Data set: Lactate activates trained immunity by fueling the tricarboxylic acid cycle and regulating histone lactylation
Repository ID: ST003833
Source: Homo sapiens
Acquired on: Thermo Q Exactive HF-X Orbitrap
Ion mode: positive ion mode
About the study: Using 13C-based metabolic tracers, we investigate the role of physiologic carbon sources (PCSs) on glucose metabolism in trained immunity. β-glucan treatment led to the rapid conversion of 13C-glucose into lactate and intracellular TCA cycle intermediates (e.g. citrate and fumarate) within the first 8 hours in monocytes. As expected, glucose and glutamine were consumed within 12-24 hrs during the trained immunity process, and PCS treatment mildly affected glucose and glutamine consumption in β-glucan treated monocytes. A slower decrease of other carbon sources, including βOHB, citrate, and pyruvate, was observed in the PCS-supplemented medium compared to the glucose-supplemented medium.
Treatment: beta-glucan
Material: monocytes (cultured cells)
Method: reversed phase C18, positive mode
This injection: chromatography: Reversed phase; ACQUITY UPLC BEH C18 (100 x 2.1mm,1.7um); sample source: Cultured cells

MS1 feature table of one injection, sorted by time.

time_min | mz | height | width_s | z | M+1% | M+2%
11.96 | 599.5028 | 6.3e4 | 4 | 1 | 40 | 7
11.96 | 493.2710 | 5.3e4 | 7 | 1 | 26 | -
11.96 | 528.3083 | 3.7e4 | 7 | - | - | -
11.96 | 398.7497 | 3.7e4 | 4 | 2 | 55 | -
11.96 | 400.7477 | 3.6e4 | 4 | 2 | 47 | -
11.96 | 399.7499 | 3.4e4 | 4 | 2 | 52 | -
11.96 | 390.7637 | 3.1e4 | 4 | 2 | 49 | -
11.96 | 567.2007 | 3.0e4 | 7 | 1 | 35 | 33
11.96 | 621.5228 | 2.9e4 | 4 | - | - | -
11.96 | 565.1996 | 2.3e4 | 6 | 1 | 35 | -
11.96 | 408.7340 | 2.2e4 | 3 | 2 | 54 | -
11.96 | 622.5263 | 2.0e4 | 3 | - | - | -
11.96 | 497.2657 | 2.0e4 | 9 | 1 | 33 | -
11.96 | 549.2285 | 2.0e4 | 6 | - | - | -
11.96 | 398.2514 | 1.5e4 | 4 | - | - | -
11.96 | 391.3411 | 1.4e4 | 18 | - | - | -
11.96 | 608.5607 | 1.3e4 | 7 | 1 | 47 | -
11.96 | 610.5760 | 1.0e4 | 5 | 1 | 37 | -
11.96 | 405.7689 | 1.0e4 | 9 | 2 | 70 | -
11.96 | 556.3391 | 9.4e3 | 7 | - | - | -
11.97 | 403.7715 | 2.9e4 | 5 | 2 | 43 | -
11.97 | 413.7551 | 2.3e4 | 5 | 2 | 40 | -
11.97 | 585.5232 | 1.8e4 | 7 | 1 | 39 | -
11.97 | 509.2640 | 1.0e4 | 5 | - | - | -
11.98 | 411.7577 | 2.5e4 | 5 | 2 | 64 | -
11.98 | 483.4080 | 1.9e4 | 22 | - | - | -
11.99 | 412.7578 | 2.7e4 | 5 | 2 | 40 | -
11.99 | 627.5336 | 2.5e4 | 12 | 1 | 45 | -
11.99 | 520.3407 | 1.6e4 | 13 | 1 | 37 | -
12.00 | 611.5386 | 2.0e4 | 4 | 1 | 50 | -
12.00 | 508.2819 | 1.4e4 | 6 | - | - | -
12.00 | 464.3129 | 1.2e5 | 4 | 1 | 26 | 3
12.00 | 422.7419 | 2.9e4 | 4 | - | - | -
12.00 | 417.7497 | 1.2e4 | 4 | 2 | 70 | -
12.00 | 416.7689 | 1.1e4 | 3 | 2 | 68 | -
12.00 | 426.7360 | 9.6e3 | 3 | 2 | 59 | -
12.01 | 425.7364 | 8.4e4 | 3 | 2 | 60 | -
12.01 | 617.5126 | 8.3e4 | 6 | 1 | 40 | 7
12.01 | 397.3821 | 3.7e4 | 5 | 1 | 29 | 5
12.01 | 482.3236 | 2.7e4 | 5 | 1 | 27 | -
12.01 | 582.2119 | 2.6e4 | 4 | 1 | 36 | 34
12.01 | 408.7631 | 2.0e4 | 3 | 2 | 60 | -
12.06 | 429.7902 | 3.1e4 | 4 | 1 | 14 | -
12.07 | 439.7852 | 1.1e4 | 3 | 2 | 68 | -
12.08 | 424.7652 | 9.4e3 | 7 | - | - | -
12.09 | 458.2746 | 2.4e4 | 8 | 2 | 49 | -
12.09 | 446.7595 | 8.9e4 | 8 | 2 | 64 | -
12.09 | 550.3289 | 5.9e4 | 7 | 1 | 31 | 5
12.09 | 443.7653 | 5.4e4 | 7 | - | - | -
12.09 | 437.7931 | 4.8e4 | 7 | 2 | 67 | -
12.09 | 470.7705 | 1.9e4 | 7 | 2 | 45 | -
12.09 | 509.7419 | 1.9e4 | 6 | 2 | 57 | -
12.09 | 446.7980 | 1.3e4 | 6 | 2 | 51 | -
12.09 | 485.7481 | 1.1e4 | 8 | 2 | 69 | -
12.09 | 439.2749 | 1.0e4 | 7 | - | - | -
12.09 | 488.2973 | 9.9e3 | 7 | - | - | -
12.10 | 619.2927 | 2.6e4 | 9 | - | - | -
12.10 | 460.7738 | 9.6e3 | 6 | 2 | 30 | -
12.10 | 501.7548 | 9.4e3 | 8 | 2 | 59 | -
12.11 | 472.3221 | 1.2e4 | 8 | 2 | 83 | -
12.12 | 438.7731 | 2.1e4 | 8 | 1 | 16 | -
12.12 | 620.2953 | 1.1e4 | 9 | - | - | -
12.13 | 399.7575 | 9.5e3 | 5 | 2 | 55 | -
12.14 | 394.7470 | 4.8e4 | 5 | 2 | 49 | -
12.14 | 395.7472 | 2.0e4 | 3 | 2 | 44 | -
12.14 | 460.2721 | 1.6e4 | 7 | - | - | -
12.14 | 394.2487 | 1.4e4 | 5 | - | - | -
12.15 | 393.2654 | 1.7e4 | 5 | 2 | 39 | -
12.15 | 413.2655 | 1.5e4 | 6 | - | - | -
12.15 | 457.7703 | 1.0e4 | 4 | - | - | -
12.17 | 411.7393 | 1.7e5 | 4 | 2 | 48 | -
12.17 | 403.7532 | 1.7e5 | 5 | 2 | 45 | -
12.17 | 511.2814 | 1.4e5 | 26 | 1 | 31 | -
12.17 | 411.2409 | 5.6e4 | 5 | - | - | -
12.17 | 464.3129 | 3.6e4 | 4 | 1 | 27 | -
12.17 | 577.5182 | 3.2e4 | 8 | 1 | 44 | -
12.17 | 392.7786 | 1.8e4 | 5 | 1 | 18 | -
12.17 | 528.3082 | 1.6e4 | 15 | - | - | -
12.17 | 423.2643 | 1.4e4 | 5 | 2 | 31 | -
12.17 | 558.2115 | 1.4e4 | 5 | 1 | 30 | 26
12.17 | 435.3144 | 1.4e4 | 5 | 2 | 49 | -
12.17 | 451.2890 | 1.1e4 | 6 | 2 | 42 | -
12.17 | 404.7698 | 1.1e4 | 4 | 2 | 55 | -
12.17 | 407.2567 | 1.5e5 | 6 | - | - | -
12.17 | 395.7644 | 5.5e4 | 5 | 2 | 73 | -
12.17 | 406.7575 | 3.0e4 | 5 | - | - | -
12.17 | 591.2615 | 2.2e4 | 5 | 1 | 36 | -
12.17 | 413.7367 | 2.2e4 | 4 | 2 | 64 | -
12.17 | 400.7850 | 2.0e4 | 5 | 2 | 65 | -
12.17 | 443.3032 | 1.2e4 | 5 | 2 | 37 | -
12.17 | 472.7342 | 9.9e3 | 4 | 2 | 73 | -
12.18 | 408.7737 | 2.4e4 | 6 | 2 | 53 | -
12.18 | 599.5005 | 1.7e4 | 6 | 1 | 49 | -
12.19 | 641.5127 | 3.9e4 | 5 | 1 | 46 | 13
12.19 | 406.2733 | 1.9e4 | 6 | 2 | 48 | -
12.19 | 393.2800 | 1.4e4 | 6 | - | - | -
12.19 | 401.7654 | 9.3e3 | 4 | 2 | 45 | -
12.20 | 478.4975 | 1.8e4 | 5 | 1 | 33 | -
12.20 | 398.2873 | 1.4e4 | 7 | 2 | 44 | -
12.22 | 548.5398 | 3.3e4 | 5 | 1 | 42 | 8
12.22 | 566.5497 | 3.3e4 | 5 | 1 | 42 | 9
12.23 | 417.7871 | 2.8e4 | 4 | - | - | -
12.24 | 426.2819 | 2.0e4 | 8 | - | - | -
12.25 | 526.3288 | 4.8e4 | 7 | 1 | 30 | -
12.25 | 649.5157 | 3.1e4 | 9 | - | - | -
12.26 | 434.7597 | 8.3e4 | 7 | 1 | 13 | -
12.26 | 431.7653 | 4.6e4 | 7 | - | - | -
12.26 | 448.2720 | 1.8e4 | 7 | - | - | -
12.26 | 497.7421 | 1.5e4 | 7 | 2 | 52 | -
12.26 | 425.7922 | 1.4e4 | 6 | 2 | 59 | -
12.26 | 445.1194 | 1.1e4 | 9 | 1 | 29 | 27
12.26 | 446.7763 | 1.1e4 | 6 | - | - | -
12.26 | 473.7482 | 1.1e4 | 7 | - | - | -
12.28 | 435.2618 | 5.1e4 | 7 | 1 | 16 | 6
12.28 | 458.7703 | 1.6e4 | 9 | 2 | 47 | -
12.28 | 468.3109 | 1.2e4 | 7 | 2 | 49 | -
12.28 | 435.7594 | 1.2e4 | 6 | 2 | 69 | -
12.28 | 476.2972 | 1.1e4 | 5 | - | - | -
12.28 | 448.7736 | 9.4e3 | 7 | - | - | -
12.28 | 489.7547 | 9.3e3 | 9 | 2 | 58 | -
12.29 | 504.3445 | 7.2e4 | 12 | 1 | 27 | -
12.29 | 460.3222 | 1.4e4 | 7 | 2 | 76 | -
12.29 | 416.7617 | 1.0e4 | 5 | 2 | 54 | -
12.31 | 493.2708 | 1.1e5 | 18 | 1 | 29 | 5
12.31 | 533.2634 | 9.5e4 | 17 | 1 | 27 | 6
12.31 | 549.4875 | 3.3e4 | 5 | 1 | 37 | 10
12.31 | 391.7533 | 2.6e4 | 4 | 2 | 37 | -
12.31 | 399.7392 | 2.3e4 | 4 | 2 | 43 | -
12.31 | 567.2006 | 2.1e4 | 18 | 1 | 38 | -
12.31 | 565.2000 | 1.5e4 | 24 | - | - | -
12.32 | 589.4795 | 5.1e4 | 5 | 1 | 35 | 9
12.32 | 549.2285 | 1.3e4 | 8 | - | - | -
12.32 | 567.4973 | 1.2e4 | 5 | 1 | 42 | -
12.33 | 584.5241 | 9.6e4 | 5 | 1 | 37 | 9
12.34 | 536.5763 | 1.1e4 | 7 | 1 | 40 | -
12.35 | 614.5468 | 1.5e5 | 4 | 1 | 42 | 9
12.35 | 504.5134 | 1.1e4 | 5 | - | - | -
12.36 | 407.7558 | 1.5e5 | 5 | 2 | 54 | -
12.36 | 415.7420 | 1.3e5 | 5 | 2 | 57 | -
12.36 | 392.2918 | 1.2e5 | 4 | 1 | 24 | 3
12.36 | 508.2818 | 7.8e4 | 5 | 1 | 40 | 6
12.36 | 639.4947 | 5.0e4 | 5 | 1 | 47 | 10
12.36 | 466.3287 | 1.1e4 | 6 | 1 | 23 | -
12.36 | 414.7444 | 9.6e3 | 5 | - | - | -
12.37 | 437.7845 | 1.6e5 | 6 | 2 | 46 | -
12.37 | 445.7709 | 1.5e5 | 6 | 1 | 42 | 10
12.37 | 634.5393 | 1.2e5 | 5 | - | - | -
12.37 | 415.2436 | 5.3e4 | 5 | - | - | -
12.37 | 526.2925 | 4.7e4 | 9 | 1 | 33 | 6
12.37 | 429.7957 | 3.6e4 | 6 | 2 | 76 | -
12.37 | 447.2724 | 3.2e4 | 6 | - | - | -
12.37 | 617.5128 | 2.9e4 | 6 | 1 | 49 | -
12.37 | 417.7393 | 9.3e3 | 5 | - | - | -
12.38 | 429.2394 | 2.9e4 | 2 | - | - | -
12.38 | 414.2692 | 9.2e3 | 4 | - | - | -
12.40 | 419.7654 | 2.9e4 | 7 | - | - | -
12.40 | 465.2974 | 1.1e4 | 7 | - | - | -
12.41 | 404.7880 | 1.4e5 | 8 | 2 | 60 | -
12.41 | 422.2648 | 7.1e4 | 7 | - | - | -
12.41 | 413.7803 | 5.8e4 | 8 | - | - | -
12.41 | 413.7929 | 2.9e4 | 7 | 1 | 17 | -
12.41 | 414.7731 | 1.2e4 | 8 | - | - | -
12.41 | 436.2724 | 9.7e3 | 7 | - | - | -
12.44 | 414.2947 | 1.8e4 | 7 | - | - | -
12.44 | 485.7419 | 1.3e4 | 8 | 2 | 55 | -
12.44 | 414.2821 | 1.2e4 | 7 | - | - | -
12.44 | 420.2647 | 1.5e5 | 8 | - | - | -
12.44 | 436.7657 | 4.3e4 | 7 | 2 | 53 | -
12.44 | 428.7793 | 3.7e4 | 7 | 2 | 64 | -
12.44 | 437.7658 | 3.4e4 | 6 | 2 | 55 | -
12.44 | 423.2623 | 2.9e4 | 8 | 1 | 10 | 14
12.44 | 405.7911 | 1.9e4 | 6 | 2 | 51 | -
12.44 | 434.2737 | 1.7e4 | 10 | 2 | 42 | -
12.44 | 456.3106 | 1.3e4 | 6 | 2 | 56 | -
12.44 | 405.7867 | 1.2e4 | 7 | 2 | 80 | -
12.44 | 420.7896 | 1.1e4 | 5 | 2 | 61 | -
12.46 | 502.3289 | 4.4e4 | 8 | 1 | 27 | 9
12.46 | 625.5162 | 3.7e4 | 12 | 1 | 42 | -
12.46 | 438.7626 | 1.2e4 | 7 | - | - | -
12.46 | 436.2665 | 9.4e3 | 6 | - | - | -
12.48 | 600.5708 | 1.8e4 | 6 | 1 | 38 | -
12.48 | 618.5804 | 1.7e4 | 8 | 1 | 43 | -
12.49 | 621.3012 | 1.9e4 | 16 | - | - | -
12.49 | 640.5628 | 1.4e4 | 6 | 1 | 39 | -
12.49 | 613.5168 | 1.1e4 | 20 | 1 | 45 | -
12.49 | 561.5235 | 1.1e4 | 7 | 1 | 47 | -
12.50 | 606.3123 | 1.1e4 | 18 | - | - | -
12.51 | 643.5286 | 5.4e4 | 6 | 1 | 47 | -
12.51 | 623.3190 | 1.4e4 | 22 | - | - | -
12.51 | 550.3290 | 1.3e4 | 6 | - | - | -
12.52 | 548.5037 | 1.0e5 | 5 | 1 | 36 | 7
12.52 | 487.2814 | 6.4e4 | 19 | 1 | 27 | -
12.52 | 553.4591 | 3.4e4 | 5 | 1 | 35 | -
12.52 | 475.4141 | 3.0e4 | 5 | 1 | 40 | -
12.52 | 419.3513 | 1.6e4 | 5 | - | - | -
12.52 | 435.7959 | 1.3e4 | 7 | 2 | 73 | -
12.52 | 635.4997 | 1.1e4 | 5 | 1 | 55 | -
12.52 | 532.3756 | 9.2e3 | 8 | - | - | -
12.53 | 416.7612 | 8.5e4 | 6 | 2 | 55 | -
12.53 | 555.2921 | 8.1e4 | 12 | - | - | -
